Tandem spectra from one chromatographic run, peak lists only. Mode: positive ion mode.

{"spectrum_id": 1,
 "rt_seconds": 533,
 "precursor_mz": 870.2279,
 "x": [115.111,117.093,118.099,145.119,173.154,174.158,175.132,231.193,233.173,243.171,289.237,291.216,310.247,311.223,337.099,422.339,472.343,525.385,625.434,789.594,859.147,866.721,867.655,867.821,868.156,868.400,868.470,868.658],
 "height": [186,75,38,72,211,136,62,98,98,41,45,50,36,36,48,56,41,51,50,38,95,38,1000,42,934,50,38,536]}

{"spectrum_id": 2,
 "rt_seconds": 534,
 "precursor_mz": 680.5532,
 "x": [251.046,307.107,327.077,328.079,337.105,338.107,339.111,365.136,366.140,367.138,383.141,384.142,439.200,440.203,495.263,607.394,608.394,663.454,664.457,665.461],
 "height": [21,24,70,30,550,120,30,1000,215,36,85,39,73,20,61,33,23,444,197,61]}

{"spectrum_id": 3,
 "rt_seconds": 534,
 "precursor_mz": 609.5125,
 "x": [115.110,117.090,173.152,174.152,175.133,231.193,233.174,241.197,261.229,265.140,267.158,269.718,296.232,423.275,423.361,424.361,577.479,597.955,598.456,598.958,599.460,600.431,600.935,606.467,606.969,607.417,607.469,607.970],
 "height": [240,162,268,59,61,114,158,78,59,63,67,99,72,74,257,177,158,188,303,188,99,240,116,744,1000,61,444,187]}

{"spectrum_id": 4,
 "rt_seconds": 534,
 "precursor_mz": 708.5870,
 "x": [199.156,204.153,238.939,251.047,275.150,301.734,315.191,327.079,365.135,366.139,366.194,367.139,383.142,384.141,439.204,440.206,494.297,495.265,496.273,551.340,607.387,663.453,664.456,665.454,666.454,698.511,705.510,706.498],
 "height": [27,27,24,54,26,23,22,104,1000,227,24,68,224,92,286,48,26,149,53,39,39,363,154,25,36,23,40,39]}

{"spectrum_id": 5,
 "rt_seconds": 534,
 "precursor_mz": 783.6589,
 "x": [115.111,117.090,118.094,145.121,173.153,175.130,231.194,233.172,269.719,277.235,289.238,328.772,365.136,366.135,429.276,773.072,778.705,780.294,780.473,780.594,780.764,780.893,781.095,781.219,781.597,781.750,782.001,782.099],
 "height": [78,122,41,37,166,75,117,74,47,37,38,35,70,47,32,36,35,37,49,1000,36,44,914,43,558,47,39,272]}

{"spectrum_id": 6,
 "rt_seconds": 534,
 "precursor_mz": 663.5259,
 "x": [107.082,147.117,150.100,173.154,214.156,231.194,234.181,279.231,283.263,301.215,307.108,308.122,311.295,322.900,327.077,328.077,343.898,349.991,365.135,383.139,384.142,430.299,439.196,495.262,551.322,607.394,608.387,661.469],
 "height": [108,148,108,188,117,184,130,121,143,117,108,126,143,130,399,202,121,134,148,560,148,112,498,273,126,1000,255,184]}

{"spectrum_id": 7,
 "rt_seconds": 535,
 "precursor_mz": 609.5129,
 "x": [115.111,117.090,173.154,174.155,231.196,233.177,243.174,267.164,269.720,270.219,272.196,277.217,289.232,295.224,298.741,365.137,577.487,597.956,598.454,598.961,600.436,600.930,601.443,601.933,606.470,606.973,607.470,607.971],
 "height": [180,68,163,101,121,56,58,54,65,61,62,64,78,107,101,63,99,220,367,111,172,70,123,56,795,1000,526,196]}

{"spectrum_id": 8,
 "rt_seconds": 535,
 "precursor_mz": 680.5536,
 "x": [147.118,233.175,269.715,307.112,308.110,327.078,328.083,337.104,338.109,365.135,366.138,367.136,383.141,384.143,414.835,439.203,440.209,441.206,495.269,496.265,498.279,551.322,607.395,608.399,663.453,664.457,665.463,678.515],
 "height": [35,28,30,29,27,218,41,415,115,848,225,33,262,87,31,359,50,28,153,76,30,50,68,36,1000,531,91,30]}

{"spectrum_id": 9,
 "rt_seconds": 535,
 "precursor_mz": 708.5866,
 "x": [155.125,187.149,251.049,299.236,307.105,327.080,328.081,365.136,366.137,367.141,383.140,384.142,391.008,439.204,440.203,495.264,496.261,497.266,502.812,551.316,608.360,663.456,664.457,665.458],
 "height": [20,22,22,21,25,188,33,1000,186,39,312,55,20,290,77,230,58,30,20,36,30,258,158,28]}

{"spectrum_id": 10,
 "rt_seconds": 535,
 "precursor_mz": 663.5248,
 "x": [105.065,116.079,166.076,175.128,195.144,251.045,272.197,298.739,322.262,327.077,328.079,337.106,353.080,365.132,383.140,384.141,439.205,441.210,466.331,495.260,551.330,552.342,607.388,608.390,609.390,633.465,638.998,661.495],
 "height": [106,106,106,242,140,408,111,106,123,1000,408,132,119,136,710,455,817,132,111,145,132,200,349,336,106,106,119,149]}

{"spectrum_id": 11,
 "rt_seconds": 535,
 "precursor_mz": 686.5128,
 "x": [141.116,173.152,185.128,192.954,197.180,214.162,215.161,241.198,244.174,270.709,271.256,273.214,281.244,284.264,292.873,293.708,295.235,295.266,309.191,309.279,338.205,408.767,648.659,665.455,666.455,683.023,683.690,684.627],
 "height": [434,472,434,528,472,472,453,434,566,434,434,585,434,434,566,472,491,622,434,717,585,491,453,528,585,585,509,1000]}

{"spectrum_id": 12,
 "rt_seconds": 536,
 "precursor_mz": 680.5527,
 "x": [173.150,233.173,251.044,272.198,307.108,321.248,327.078,328.081,337.104,338.108,339.111,346.244,365.135,366.138,367.140,383.141,384.143,439.203,440.211,441.207,495.264,496.268,551.334,607.388,608.393,663.452,664.456,665.457],
 "height": [31,36,34,29,36,23,244,53,413,149,24,22,937,212,48,390,106,372,105,44,179,35,25,86,53,1000,509,89]}

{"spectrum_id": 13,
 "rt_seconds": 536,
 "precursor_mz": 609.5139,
 "x": [115.111,117.089,173.154,175.131,231.194,233.173,243.173,269.719,270.223,279.192,289.241,291.221,295.184,298.741,311.220,371.241,529.402,597.953,598.455,598.956,600.435,600.930,601.435,602.445,606.467,606.969,607.472,607.969],
 "height": [158,70,256,61,103,64,65,89,67,49,60,81,64,80,93,55,62,266,266,125,84,61,97,55,816,1000,503,219]}

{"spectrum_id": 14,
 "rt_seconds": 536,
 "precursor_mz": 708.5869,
 "x": [147.116,251.045,307.108,308.122,327.078,328.083,337.103,363.171,365.136,366.139,367.142,368.143,383.141,384.142,385.150,439.203,440.207,441.212,495.265,496.269,497.267,551.330,607.390,663.453,664.458,665.458,706.146,706.639],
 "height": [61,51,37,36,128,44,36,28,1000,289,50,28,369,121,37,488,137,42,276,82,29,29,96,665,205,133,45,31]}

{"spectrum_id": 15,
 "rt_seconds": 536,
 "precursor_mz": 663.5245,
 "x": [95.086,147.115,173.154,175.134,203.066,214.155,244.175,251.047,252.055,289.232,307.106,322.915,327.077,328.081,363.164,383.140,384.143,417.304,439.204,440.206,470.427,476.345,495.262,551.329,607.391,608.391,661.469,661.504],
 "height": [91,75,104,82,75,75,97,186,101,79,170,82,1000,283,82,874,154,138,663,132,82,82,214,132,626,204,226,110]}

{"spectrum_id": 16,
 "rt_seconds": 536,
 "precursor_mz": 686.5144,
 "x": [214.150,215.131,223.133,231.198,233.174,235.154,244.160,266.159,272.193,289.237,290.743,291.157,293.203,295.259,298.211,301.227,317.018,330.234,378.799,386.150,429.291,548.866,666.459,679.446,683.482,684.476,684.621,684.819],
 "height": [455,424,394,424,394,470,394,409,379,530,485,379,742,606,439,379,394,439,409,470,424,394,1000,515,500,667,439,773]}

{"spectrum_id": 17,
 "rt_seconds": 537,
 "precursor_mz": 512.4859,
 "x": [99.042,105.070,113.058,125.061,129.056,133.101,134.103,142.074,144.091,157.102,173.147,175.111,176.113,177.090,177.116,193.122,194.125,195.129,211.132,212.136,223.170,283.175,306.922,444.309,510.399,510.858],
 "height": [62,35,35,23,88,35,20,21,22,34,22,83,53,58,20,185,46,27,1000,135,26,22,25,24,49,23]}

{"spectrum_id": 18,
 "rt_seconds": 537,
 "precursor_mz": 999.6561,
 "x": [101.094,207.152,229.188,232.089,295.153,298.733,317.209,334.910,336.907,337.103,338.107,338.175,339.111,339.185,340.113,357.274,365.139,420.290,439.219,580.053,663.425,685.434,686.436,687.447,960.210,997.634,997.698],
 "height": [26,26,23,21,21,25,25,21,21,1000,178,21,60,22,26,22,22,24,21,21,21,185,65,47,24,22,25]}

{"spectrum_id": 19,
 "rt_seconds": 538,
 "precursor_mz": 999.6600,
 "x": [117.097,123.941,263.138,266.152,332.202,335.180,336.758,337.104,337.419,338.109,339.113,385.242,409.390,414.846,497.285,519.288,641.498,665.449,685.438,686.435,687.436,691.430,789.327],
 "height": [30,30,36,32,30,68,30,1000,32,255,62,36,35,44,36,29,29,23,206,215,42,36,35]}

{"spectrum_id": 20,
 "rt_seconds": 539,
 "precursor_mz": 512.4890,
 "x": [95.084,99.044,101.063,113.059,117.058,117.090,123.079,129.051,133.100,147.117,165.130,173.152,175.111,176.113,177.088,193.122,194.126,205.157,211.132,211.169,212.138,213.144,233.111,277.079,326.770,336.240,377.218,465.375],
 "height": [59,290,81,70,59,59,59,64,103,106,111,64,123,139,75,365,72,78,1000,75,345,61,67,61,64,61,64,67]}

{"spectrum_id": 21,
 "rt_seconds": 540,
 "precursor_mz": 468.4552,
 "x": [91.053,95.051,95.082,105.071,111.080,119.082,127.075,135.115,149.132,151.112,173.087,174.116,175.015,177.127,178.130,195.137,196.141,197.150,214.959,225.110,225.190,239.139,391.346,434.367,451.373,452.384,466.392,466.451],
 "height": [127,68,65,68,127,77,71,81,149,68,87,77,84,508,173,1000,238,90,65,71,84,93,74,71,102,77,68,84]}

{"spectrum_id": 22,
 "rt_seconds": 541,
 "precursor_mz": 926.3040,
 "x": [115.110,157.122,173.154,175.130,214.156,233.180,250.901,261.110,263.128,265.141,309.191,309.278,365.131,371.099,397.137,405.321,466.382,473.362,475.321,499.940,547.395,907.593,920.697,922.013,923.015,923.550,924.018,924.780],
 "height": [102,91,211,80,76,76,95,116,76,76,109,76,113,80,95,98,80,84,84,84,84,80,87,1000,549,102,142,113]}

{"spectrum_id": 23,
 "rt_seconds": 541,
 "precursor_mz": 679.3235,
 "x": [233.177,251.047,327.078,337.105,338.108,365.136,366.139,367.143,383.142,384.145,385.146,439.204,440.207,495.266,607.394,608.396,663.455,664.458,665.457,676.606],
 "height": [23,28,94,598,144,1000,236,46,134,31,25,130,42,78,33,33,331,177,29,28]}

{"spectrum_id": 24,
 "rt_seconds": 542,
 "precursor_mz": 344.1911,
 "x": [105.033,163.043,163.076,164.077,342.270],
 "height": [400,75,1000,213,62]}

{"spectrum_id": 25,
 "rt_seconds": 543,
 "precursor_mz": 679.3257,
 "x": [283.263,327.079,337.105,338.108,365.136,366.139,367.143,383.138,384.144,439.206,440.208,495.266,608.394,663.453,664.463,665.461,676.605],
 "height": [36,49,542,103,1000,226,42,73,23,75,33,32,22,189,146,25,27]}

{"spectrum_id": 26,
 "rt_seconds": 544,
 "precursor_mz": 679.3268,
 "x": [283.262,337.104,338.106,339.112,365.136,366.140,367.142,439.202,663.451,664.457,676.595],
 "height": [34,436,99,61,1000,166,41,34,118,53,26]}

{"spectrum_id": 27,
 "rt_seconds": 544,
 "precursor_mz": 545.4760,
 "x": [107.966,109.074,115.075,122.102,133.094,141.156,145.112,173.155,185.114,223.145,231.191,241.163,254.873,255.226,261.144,262.147,272.919,283.269,337.108,338.114,355.210,461.357,510.410,511.413,529.363,531.370,543.319,543.486],
 "height": [500,631,631,552,447,526,579,631,605,658,605,711,631,526,526,500,500,605,1000,447,579,395,552,684,552,447,500,552]}

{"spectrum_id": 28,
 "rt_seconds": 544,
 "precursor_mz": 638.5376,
 "x": [115.112,173.151,191.163,231.199,243.175,269.722,270.222,284.267,289.239,295.146,298.744,307.747,338.113,365.137,411.369,445.320,554.437,603.485,611.940,626.978,627.474,627.975,630.982,635.488,635.989,636.257,636.495,636.994],
 "height": [131,192,75,106,128,86,75,72,92,100,75,75,78,89,114,95,72,72,72,175,145,187,84,872,1000,75,546,279]}

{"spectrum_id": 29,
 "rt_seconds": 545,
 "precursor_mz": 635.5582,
 "x": [115.110,116.115,173.153,175.134,211.094,231.199,243.168,269.717,270.226,272.198,283.264,284.266,337.102,364.252,365.137,387.279,622.412,626.971,627.482,627.977,629.456,629.959,632.506,632.970,633.425,633.440,633.456,633.586],
 "height": [494,123,502,149,130,238,156,193,126,156,264,126,130,126,126,130,126,1000,346,193,379,260,219,134,141,227,141,223]}

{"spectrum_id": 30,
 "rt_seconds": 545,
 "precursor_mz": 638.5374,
 "x": [115.074,115.111,116.124,117.089,173.155,202.062,214.154,279.195,298.735,325.200,347.285,356.779,365.131,366.282,485.356,504.360,626.982,627.480,627.982,628.487,629.449,630.459,635.488,635.562,635.989,636.489,636.991,638.536],
 "height": [66,77,60,76,183,62,100,64,81,62,64,85,74,64,60,113,142,208,66,70,76,115,616,74,1000,380,115,76]}

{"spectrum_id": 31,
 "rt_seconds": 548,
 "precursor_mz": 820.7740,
 "x": [105.032,133.088,157.122,185.136,235.186,249.073,255.233,256.237,280.189,283.262,284.267,285.264,291.211,313.200,337.101,344.928,365.137,457.358,459.005,475.377,505.347,515.372,577.346,591.273,607.448,642.435,679.479,754.709],
 "height": [110,155,98,102,102,82,167,82,86,1000,155,86,90,94,273,90,139,110,98,110,86,86,90,86,147,86,82,90]}

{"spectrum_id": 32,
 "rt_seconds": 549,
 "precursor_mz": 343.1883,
 "x": [105.034,163.015,163.075,164.077,215.175,220.209,233.154,245.132,261.107,291.238,309.199,311.180,341.260],
 "height": [438,73,1000,283,52,52,73,101,54,60,54,73,46]}

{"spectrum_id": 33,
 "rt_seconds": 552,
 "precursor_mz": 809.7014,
 "x": [115.114,117.090,123.123,173.153,203.180,242.177,283.263,306.261,352.741,355.292,356.771,366.143,393.248,486.344,639.892,641.538,721.646,727.464,730.507,765.017,801.511,805.681,806.054,806.612,806.674,807.541,807.582],
 "height": [136,252,174,316,155,148,1000,129,136,168,129,142,168,148,136,161,206,136,136,136,136,181,142,161,290,148,342]}

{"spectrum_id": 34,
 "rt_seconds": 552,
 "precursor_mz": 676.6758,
 "x": [202.099,241.214,244.177,283.266,284.260,289.236,313.196,337.104,338.106,365.136,366.138,382.278,408.288,619.468,674.543],
 "height": [20,27,21,91,30,26,20,428,97,1000,235,22,22,22,28]}

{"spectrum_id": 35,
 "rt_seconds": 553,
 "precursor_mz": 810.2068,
 "x": [115.110,117.091,120.091,135.098,168.109,174.161,175.131,184.077,204.164,211.126,228.205,231.192,240.238,283.265,313.281,337.099,365.134,409.257,455.370,492.186,675.458,792.016,801.584,807.572,807.665,808.568,808.611,808.679],
 "height": [470,358,172,179,224,157,396,231,187,172,164,284,209,1000,157,179,239,194,157,172,239,164,164,246,202,216,336,604]}

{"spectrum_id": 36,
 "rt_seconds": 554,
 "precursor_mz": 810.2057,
 "x": [115.113,145.124,173.153,231.194,233.174,283.263,284.265,289.263,337.105,338.109,365.139,369.253,387.277,390.921,408.268,487.373,492.409,617.435,630.557,737.490,779.631,801.600,806.635,807.549,807.635,808.041,808.569,808.677],
 "height": [576,435,447,659,435,694,400,282,659,329,365,400,318,294,270,294,282,318,282,341,376,341,318,294,306,353,329,1000]}

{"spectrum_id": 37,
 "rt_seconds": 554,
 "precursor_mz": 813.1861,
 "x": [115.111,117.089,118.097,173.152,178.097,214.153,231.192,287.235,291.194,311.208,350.836,365.139,367.150,371.253,488.328,503.357,540.958,727.640,796.641,802.101,808.557,809.618,809.688,810.118,810.620,811.116,811.529,811.639],
 "height": [342,321,126,153,121,132,126,132,126,121,121,137,142,132,132,153,126,126,184,126,147,447,253,1000,579,426,147,163]}

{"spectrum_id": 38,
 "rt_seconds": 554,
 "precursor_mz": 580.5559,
 "x": [123.119,143.071,145.096,153.130,161.127,173.153,207.141,213.166,214.154,231.194,233.178,234.181,245.191,271.204,280.242,284.284,289.215,290.219,299.232,307.229,327.756,356.778,365.138,386.300,562.400,577.437,578.432,578.484],
 "height": [431,414,414,431,397,966,397,397,724,483,414,448,431,534,414,431,414,569,500,1000,534,500,793,569,414,517,638,552]}

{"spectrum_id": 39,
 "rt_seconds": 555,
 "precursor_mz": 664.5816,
 "x": [99.042,117.091,134.117,141.113,173.155,174.159,232.205,249.167,275.216,305.680,311.222,353.075,380.744,413.345,427.311,429.281,429.310,440.204,444.838,445.310,649.509,656.504,659.476,661.513,661.621,662.181,662.488,662.518],
 "height": [364,939,379,394,758,364,515,394,379,364,364,1000,409,394,394,470,348,379,364,424,379,409,652,364,394,818,576,348]}

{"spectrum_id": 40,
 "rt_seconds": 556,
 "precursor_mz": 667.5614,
 "x": [113.024,115.112,123.114,147.119,225.140,269.711,270.219,272.702,290.730,301.219,309.282,327.763,355.075,365.134,394.811,399.125,429.289,569.918,605.493,656.000,656.498,656.995,659.465,664.159,664.508,665.011,665.511,666.010],
 "height": [65,89,54,54,68,121,65,63,58,56,82,56,89,77,58,58,100,61,61,180,86,103,91,70,659,1000,495,159]}

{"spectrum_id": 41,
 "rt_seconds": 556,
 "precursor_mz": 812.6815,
 "x": [115.112,117.089,173.153,174.154,203.169,233.172,236.949,284.262,291.210,298.737,337.104,365.132,377.183,474.667,499.341,515.336,717.524,746.799,801.104,801.623,808.563,809.507,809.613,809.689,810.119,810.532,810.617,811.117],
 "height": [71,174,485,117,82,106,68,120,93,120,68,142,68,76,82,68,87,76,76,74,95,125,948,169,1000,82,806,289]}

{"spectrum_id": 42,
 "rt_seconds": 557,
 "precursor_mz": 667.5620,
 "x": [115.112,116.117,117.090,173.154,175.133,231.195,269.713,289.248,298.741,301.221,318.223,353.081,356.789,365.134,421.290,429.268,430.280,635.965,656.000,656.500,657.001,658.472,658.977,664.511,665.011,665.514,665.807,666.015],
 "height": [86,38,41,174,48,64,36,38,99,42,33,51,41,42,34,37,40,35,139,93,67,81,116,869,1000,384,49,167]}

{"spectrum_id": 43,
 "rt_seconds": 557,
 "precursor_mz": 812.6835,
 "x": [115.111,116.116,117.091,118.095,173.152,174.152,175.127,217.178,231.192,234.173,269.722,283.267,284.270,307.191,337.103,365.139,387.289,388.292,499.339,645.443,801.582,807.743,809.614,809.689,810.112,810.543,810.617,811.121],
 "height": [108,39,114,51,226,43,51,37,88,45,37,54,73,37,52,52,39,45,40,39,42,37,780,76,1000,54,469,241]}

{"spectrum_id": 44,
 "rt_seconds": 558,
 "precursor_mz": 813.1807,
 "x": [115.076,115.111,117.090,173.154,174.151,231.193,233.175,275.207,283.266,289.240,337.103,338.110,365.129,366.136,371.243,407.293,429.272,499.338,601.439,795.538,802.084,803.586,809.612,810.114,810.536,810.617,811.117,811.612],
 "height": [48,192,101,183,61,131,62,48,50,61,50,54,61,67,53,58,50,112,43,54,53,66,539,1000,64,835,237,152]}

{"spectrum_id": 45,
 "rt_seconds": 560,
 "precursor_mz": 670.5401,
 "x": [115.111,117.090,168.075,173.154,175.130,214.152,231.196,243.177,247.160,272.195,337.104,563.374,658.461,658.974,659.471,659.971,666.987,667.488,667.989,668.422,668.490,668.614,668.995],
 "height": [57,32,27,57,41,41,35,46,27,41,36,29,32,49,70,47,780,1000,416,29,243,30,26]}

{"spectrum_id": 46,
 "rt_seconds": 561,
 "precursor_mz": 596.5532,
 "x": [123.042,125.059,125.097,135.082,139.116,141.116,149.095,173.134,183.102,195.105,205.115,209.115,213.112,235.169,259.171,275.168,277.179,293.174,293.220,294.183,295.188,296.196,338.110,352.297,371.234,411.365,593.439,593.505],
 "height": [156,83,91,94,94,105,145,83,152,235,87,87,138,83,130,83,431,98,130,109,1000,170,120,91,87,493,127,98]}

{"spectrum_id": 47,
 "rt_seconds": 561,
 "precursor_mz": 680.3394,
 "x": [185.128,231.196,233.173,283.268,337.105,338.106,339.107,339.134,365.136,366.139,367.141,677.451,677.604],
 "height": [25,34,29,32,504,178,33,30,1000,236,27,36,28]}

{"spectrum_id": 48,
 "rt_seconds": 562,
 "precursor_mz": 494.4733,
 "x": [99.043,105.031,105.070,106.072,111.043,117.054,119.085,126.099,129.068,133.101,137.062,141.109,141.166,143.081,147.116,157.101,163.074,175.111,176.118,193.068,193.122,194.125,223.101,239.140,283.170,297.275,449.373,451.364],
 "height": [225,44,101,38,27,31,47,27,33,179,33,27,28,28,46,82,102,221,44,41,1000,138,27,35,36,41,51,39]}

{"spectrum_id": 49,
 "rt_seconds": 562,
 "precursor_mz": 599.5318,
 "x": [93.072,95.085,107.047,109.101,111.081,112.116,121.102,133.098,145.102,163.158,173.151,175.113,183.105,186.127,195.107,196.107,277.178,293.208,295.192,296.194,297.282,317.168,318.175,365.134,411.362,412.366,413.371,537.436],
 "height": [25,24,39,47,25,25,37,33,46,29,25,31,32,32,25,24,29,30,181,46,28,34,27,100,1000,251,50,27]}

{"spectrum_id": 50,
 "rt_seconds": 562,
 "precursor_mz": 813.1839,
 "x": [115.112,117.092,173.154,174.156,175.135,231.195,233.175,283.267,289.233,311.219,327.761,337.101,475.378,499.373,500.345,643.422,717.505,801.624,802.599,804.058,809.615,810.116,810.554,810.619,811.122,811.468,811.535,811.624],
 "height": [114,89,259,80,53,90,98,45,52,38,45,57,48,90,34,35,38,35,44,67,857,1000,43,640,255,47,55,102]}

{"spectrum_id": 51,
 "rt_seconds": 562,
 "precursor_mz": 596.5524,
 "x": [95.089,97.099,107.048,107.086,121.096,123.117,125.063,133.102,137.097,139.109,145.100,153.094,157.100,163.103,169.086,171.118,195.106,201.122,231.173,251.126,251.186,277.177,295.192,296.191,337.108,411.362,412.365,593.517],
 "height": [62,81,132,105,62,62,67,73,65,62,121,65,121,67,67,62,118,67,70,73,75,255,212,134,110,1000,422,75]}

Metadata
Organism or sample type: Homo sapiens
Mass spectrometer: maXis
Material: skin swab
Data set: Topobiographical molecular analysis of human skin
